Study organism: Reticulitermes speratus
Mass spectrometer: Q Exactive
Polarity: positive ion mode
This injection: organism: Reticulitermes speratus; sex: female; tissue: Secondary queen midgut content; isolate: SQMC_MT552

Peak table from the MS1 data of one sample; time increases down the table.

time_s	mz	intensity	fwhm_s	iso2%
2275	631.4921	2.2e4	8	-
2277	919.6792	6.2e4	8	-
2277	935.6542	4.9e4	17	-
2277	793.5905	3.5e4	45	-
2277	366.8662	3.3e4	92	-
2277	714.6167	3.1e4	41	-
2277	873.5461	2.1e4	23	-
2279	806.6515	9.9e4	12	22
2279	794.6508	5.8e4	10	-
2279	880.6881	3.0e4	53	-
2279	815.5805	3.0e4	17	-
2281	560.4714	4.9e4	10	-
2281	783.5543	3.5e4	24	-
2281	600.5204	3.3e4	8	-
2281	235.1904	2.5e4	55	-
2283	610.5772	8.6e4	14	-
2283	648.5332	4.3e4	10	-
2283	648.5571	3.3e4	10	-
2283	796.6213	2.6e4	20	-
2283	681.2533	2.3e4	41	-
2283	224.9562	2.2e4	47	-
2285	762.6249	8.7e4	28	-
2285	632.5591	4.3e4	12	-
2285	592.5661	3.6e4	12	-
2285	800.6538	2.5e4	20	-
2285	708.6144	2.3e4	8	-
2286	571.2797	2.3e4	55	-
2286	332.9591	2.2e4	21	-
2286	274.8731	2.2e4	47	-
2289	733.5381	1.1e5	35	-
2289	776.6419	7.8e4	41	-
2289	775.6061	6.7e4	31	-
2289	513.8429	5.7e4	10	-
2289	717.5644	5.2e4	41	-
2289	571.9054	5.2e4	18	-
2289	513.4298	3.3e4	10	-
2289	266.9381	2.6e4	47	-
2289	422.2901	2.5e4	49	-
2289	364.9864	2.2e4	41	-
2289	338.8423	2.1e4	35	-
2291	630.5218	1.1e5	12	-
2291	760.5866	1.1e5	12	-
2291	614.5486	9.0e4	8	-
2291	774.6013	2.4e4	10	-
2293	607.4701	9.9e4	12	-
2293	586.5409	9.4e4	10	-
2293	898.7297	8.9e4	10	-
2293	304.2336	3.6e4	41	-
2293	728.6042	3.3e4	39	-
2293	380.0169	2.8e4	41	-
2293	592.5000	2.5e4	10	-
2293	233.1535	2.5e4	26	-
2295	683.5019	1.0e5	12	-
2295	631.4910	6.4e4	10	-
2295	790.5134	6.0e4	14	-
2295	667.5281	6.0e4	10	-
2295	774.5389	5.1e4	10	-
2295	814.5275	4.0e4	10	-
2297	625.5602	1.2e5	12	-
2299	756.5905	5.0e4	14	-
2299	864.6929	4.6e4	8	-
2299	439.3419	4.5e4	32	-
2299	441.8883	2.2e4	24	-
2301	638.5359	5.0e4	22	-
2301	287.0738	4.2e4	176	-
2301	754.6188	4.1e4	18	-
2301	696.5782	3.7e4	28	-
2301	392.9938	3.3e4	101	-
2301	659.4650	3.0e4	25	-
2302	912.7087	5.8e4	10	-
2302	530.5147	4.4e4	12	-
2302	701.4731	2.9e4	8	-
2302	685.5017	2.8e4	16	-
2302	763.5519	2.7e4	18	-
2302	388.8572	2.7e4	92	-
2302	282.9048	2.5e4	45	-
2302	493.3889	2.5e4	28	-
2305	502.5197	5.7e4	10	-
2305	801.6220	5.3e4	27	-
2305	1296.3598	3.7e4	10	-
2305	804.6413	3.5e4	34	-
2305	671.5014	2.8e4	8	-
2305	297.0824	2.3e4	53	-
2306	507.4754	6.7e4	10	-
2306	285.1538	2.5e4	27	-
2308	817.5961	1.2e5	28	-
2308	776.5531	7.8e4	8	-
2308	457.2716	4.2e4	37	-
2308	523.4491	4.0e4	12	-
2308	650.5723	3.9e4	23	-
2308	537.5360	2.3e4	24	-
2310	845.6272	1.1e5	25	37
2310	863.6016	8.0e4	14	-
2310	814.5966	7.8e4	10	-
2310	825.7011	7.7e4	32	-
2310	659.5978	6.9e4	10	-
2310	792.5290	5.1e4	10	-
2310	742.6197	4.8e4	19	-
2310	414.2696	4.3e4	43	-
2310	777.6452	3.8e4	43	-
2310	743.5238	3.7e4	14	-
2310	394.3527	3.3e4	110	-
2310	699.5923	3.3e4	8	-
2312	793.6680	1.3e5	10	-
2312	685.4798	1.0e5	10	-
2312	722.5936	6.9e4	31	-
2312	694.6353	6.1e4	12	-
2312	800.6539	6.0e4	19	-
2312	829.6525	5.6e4	27	-
2312	768.6352	4.4e4	27	-
2312	551.5031	3.0e4	16	-
2312	806.6874	2.5e4	16	-
2312	860.3273	2.3e4	16	-
2314	710.5937	1.2e5	17	-
2314	679.4323	8.0e4	12	-
2314	669.5060	3.4e4	8	-
2316	702.5674	9.6e4	10	-
2316	690.5673	8.4e4	10	-
2316	711.4969	4.0e4	8	-
2316	254.8811	3.0e4	47	-
2316	318.9075	2.9e4	155	-
2318	723.4964	4.0e4	8	-
2318	771.6026	3.6e4	27	-
2318	801.6572	3.1e4	19	-
2318	336.0080	2.6e4	80	-
2318	262.1651	2.6e4	13	-
2318	293.8840	2.6e4	76	-
2318	786.6773	2.4e4	20	-
2318	388.3422	2.2e4	95	-
2320	840.6116	9.3e4	9	-
2320	758.6495	3.5e4	33	-
2320	665.4934	3.3e4	9	-
2320	323.9572	3.2e4	23	-
2320	789.5663	2.8e4	21	-
2320	335.2219	2.5e4	17	-
2322	701.4733	1.2e5	11	-
2322	685.5007	8.9e4	9	-
2322	694.4463	7.5e4	8	-
2322	674.4840	7.5e4	23	-
2322	747.5525	7.1e4	23	-
2322	677.4934	6.8e4	11	-
2322	708.4992	6.2e4	11	-
2322	717.4463	5.5e4	8	-
2322	304.2662	5.4e4	26	-
2322	658.5103	5.1e4	27	-
2322	763.4436	4.9e4	11	-
2322	657.5069	4.7e4	11	-
2322	691.4444	4.5e4	8	-
2322	675.4708	3.6e4	9	-
2322	698.5936	3.5e4	21	-
2322	294.8670	3.5e4	101	-
2322	626.5724	3.5e4	8	-
2322	656.5635	3.5e4	9	-
2322	246.1699	3.4e4	19	-
2322	779.5776	3.1e4	19	-
2322	271.2266	2.8e4	51	-
2322	274.9750	2.7e4	90	-
2322	289.2367	2.5e4	37	-
2322	425.9131	2.3e4	8	-
2322	762.2191	2.2e4	13	-
2324	756.5911	1.3e5	16	-
2324	747.4709	7.4e4	9	-
2324	226.1801	2.4e4	103	-
2324	409.2034	2.3e4	33	-
2326	843.6119	1.2e5	30	-
2326	757.5392	9.9e4	15	-
2326	548.5045	9.4e4	10	-
2326	778.5696	3.8e4	37	-
2326	804.5835	3.5e4	23	-
2326	237.1121	2.8e4	38	-
2326	223.1692	2.5e4	32	-
2328	805.5957	8.9e4	32	-
2328	782.6070	8.0e4	12	-
2328	372.8832	3.2e4	87	-
2328	741.5643	3.1e4	15	-
2330	724.6086	7.5e4	20	-
2330	833.6277	7.5e4	18	-
2330	237.1638	2.3e4	31	-
2332	687.5364	7.2e4	11	-
2332	691.5090	6.8e4	11	-
2332	446.2913	6.1e4	18	-
2332	638.4079	5.2e4	11	-
2332	491.3736	4.6e4	18	-
2332	361.9128	3.2e4	110	-
2332	239.1277	2.9e4	47	-
2332	350.0603	2.6e4	79	-
2332	255.2318	2.3e4	41	-
2334	872.6463	1.3e5	14	-
2334	683.5236	1.1e5	9	-
2334	423.2750	9.1e4	32	-
2334	511.8294	8.9e4	14	-
2334	827.6374	8.8e4	13	-
2334	844.6147	7.9e4	28	-
2334	332.2793	7.8e4	13	-
2334	371.1012	7.8e4	23	-
2334	241.2037	7.6e4	13	-
2334	744.4774	7.4e4	11	-
2334	817.4006	7.0e4	18	-
2334	814.5888	6.7e4	16	-
2334	872.5427	5.5e4	16	-
